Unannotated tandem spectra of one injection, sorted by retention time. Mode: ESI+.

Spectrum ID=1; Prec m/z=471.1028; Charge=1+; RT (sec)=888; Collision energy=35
peak_mz;intensity
453.1282;234
396.0429;689
342.0641;999
325.0120;49
308.1498;247
274.1844;39
267.0706;74
256.1331;63
199.2043;37
179.1673;75
END

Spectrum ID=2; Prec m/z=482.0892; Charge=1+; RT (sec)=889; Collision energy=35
peak_mz;intensity
470.2394;159
464.6872;999
450.1547;124
421.2834;148
410.2500;125
400.7864;177
385.0506;480
367.1179;267
353.0474;210
336.8127;170
END

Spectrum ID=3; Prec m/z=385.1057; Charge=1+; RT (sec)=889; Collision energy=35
peak_mz;intensity
366.9808;60
352.1243;36
223.0570;999
146.1571;84
END

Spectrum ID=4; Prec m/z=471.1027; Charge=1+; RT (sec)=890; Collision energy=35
peak_mz;intensity
453.0321;322
396.1256;688
342.0824;999
325.1016;47
308.1602;227
278.0104;65
274.0785;73
267.0698;127
256.1102;46
179.1674;143
END

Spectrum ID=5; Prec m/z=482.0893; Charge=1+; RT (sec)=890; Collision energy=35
peak_mz;intensity
464.7362;999
385.0518;913
381.6564;272
378.8456;275
375.2718;152
363.3080;255
320.1551;332
301.3566;264
285.0869;135
261.2736;180
END

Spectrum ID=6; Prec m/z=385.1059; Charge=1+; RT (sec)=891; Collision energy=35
peak_mz;intensity
367.0795;71
352.0366;51
223.0623;999
146.1751;98
END

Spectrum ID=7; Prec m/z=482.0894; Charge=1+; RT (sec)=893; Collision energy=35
peak_mz;intensity
470.2202;233
465.1514;704
463.8385;719
407.2191;196
395.2453;172
384.8937;999
384.2341;188
320.0334;410
248.2654;248
223.0861;246
END

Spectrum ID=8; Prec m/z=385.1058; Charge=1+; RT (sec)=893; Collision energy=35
peak_mz;intensity
367.0955;78
352.1133;45
247.1195;21
223.0609;999
146.1706;99
END

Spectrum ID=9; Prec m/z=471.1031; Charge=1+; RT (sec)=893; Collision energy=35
peak_mz;intensity
453.0672;265
396.0592;702
342.0884;999
325.1009;76
308.2274;265
274.1738;77
267.0528;81
256.0187;50
199.1778;52
179.2315;90
END

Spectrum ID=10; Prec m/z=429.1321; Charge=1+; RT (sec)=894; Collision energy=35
peak_mz;intensity
307.8940;128
306.9349;22
146.1108;999
END

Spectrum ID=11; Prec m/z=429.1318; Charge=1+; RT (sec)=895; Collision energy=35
peak_mz;intensity
307.9488;78
307.2570;34
146.1098;999
END

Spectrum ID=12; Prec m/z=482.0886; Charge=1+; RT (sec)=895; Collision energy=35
peak_mz;intensity
465.1111;205
464.2188;983
463.3630;419
448.9785;288
439.9958;230
407.1329;173
399.1651;152
384.8166;534
337.0741;641
320.0486;999
END

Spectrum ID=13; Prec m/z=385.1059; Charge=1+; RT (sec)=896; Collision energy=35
peak_mz;intensity
367.0740;65
352.0464;40
289.0389;22
223.0745;999
146.1198;88
END

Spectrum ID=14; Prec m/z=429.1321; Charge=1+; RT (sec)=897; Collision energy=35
peak_mz;intensity
307.8170;124
146.0869;999
END

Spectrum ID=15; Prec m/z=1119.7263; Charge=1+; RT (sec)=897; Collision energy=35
peak_mz;intensity
1078.1008;554
1074.0094;791
1064.5430;999
963.3915;362
691.2274;123
END

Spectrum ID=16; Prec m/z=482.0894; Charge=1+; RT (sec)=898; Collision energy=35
peak_mz;intensity
465.0438;559
464.1771;999
384.9831;178
336.7718;240
324.1246;154
320.0348;373
319.3085;357
294.1820;333
274.2587;162
225.0268;155
END

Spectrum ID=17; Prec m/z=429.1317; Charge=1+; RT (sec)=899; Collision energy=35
peak_mz;intensity
307.8159;124
146.0851;999
END

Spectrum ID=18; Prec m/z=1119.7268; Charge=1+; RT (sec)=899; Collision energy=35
peak_mz;intensity
988.2827;259
691.0114;323
470.3272;999
END

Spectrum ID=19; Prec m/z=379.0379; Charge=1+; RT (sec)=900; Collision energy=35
peak_mz;intensity
310.9666;999
309.9980;337
END

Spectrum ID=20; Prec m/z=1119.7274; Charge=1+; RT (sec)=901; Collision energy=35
peak_mz;intensity
1073.7871;373
646.2782;999
END

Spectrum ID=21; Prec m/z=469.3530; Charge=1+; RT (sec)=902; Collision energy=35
peak_mz;intensity
456.4709;144
451.0045;999
440.9377;211
431.9799;234
423.2492;159
409.3541;331
396.6635;167
357.2199;174
353.0235;149
259.2575;192
END

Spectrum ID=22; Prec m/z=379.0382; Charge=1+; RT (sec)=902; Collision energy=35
peak_mz;intensity
310.9585;999
310.0676;387
END

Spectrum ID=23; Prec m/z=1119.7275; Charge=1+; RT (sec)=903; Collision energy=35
peak_mz;intensity
1101.2045;999
1087.1760;722
948.9783;504
897.1381;283
877.4851;227
569.5453;412
END

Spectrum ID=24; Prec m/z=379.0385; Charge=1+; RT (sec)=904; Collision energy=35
peak_mz;intensity
310.9905;999
309.9848;326
END

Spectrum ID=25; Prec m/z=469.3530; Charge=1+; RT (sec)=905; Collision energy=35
peak_mz;intensity
460.2464;937
457.3559;999
452.2009;595
451.1150;877
423.3445;586
418.4391;401
378.3429;317
371.3266;346
366.0669;434
280.1212;542
END

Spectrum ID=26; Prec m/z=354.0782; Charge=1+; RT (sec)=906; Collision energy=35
peak_mz;intensity
336.0598;23
279.0085;104
225.0649;999
207.9603;132
177.0627;73
130.0987;33
END

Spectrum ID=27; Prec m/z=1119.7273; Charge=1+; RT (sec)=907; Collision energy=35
peak_mz;intensity
1061.6003;999
1055.3640;640
990.8389;308
962.5076;108
942.7021;453
END

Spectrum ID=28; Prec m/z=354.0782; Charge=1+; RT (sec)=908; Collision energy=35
peak_mz;intensity
279.1111;99
225.0067;999
207.9319;120
177.0333;78
130.1348;40
END

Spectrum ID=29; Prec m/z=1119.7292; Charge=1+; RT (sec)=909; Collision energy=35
peak_mz;intensity
1075.7756;977
1020.7998;999
675.8795;850
END

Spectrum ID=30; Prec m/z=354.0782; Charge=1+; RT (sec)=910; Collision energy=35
peak_mz;intensity
279.0328;102
225.0326;999
207.9350;125
177.1320;79
130.1113;36
END

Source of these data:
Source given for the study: Brassica oleracea var. capitata
Acquired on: LTQ-FT (Thermo Fisher Scientific)
This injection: tissue: leaf; cultivar: Satsuki Jouou; organism: Brassica oleracea var. capitata
Study: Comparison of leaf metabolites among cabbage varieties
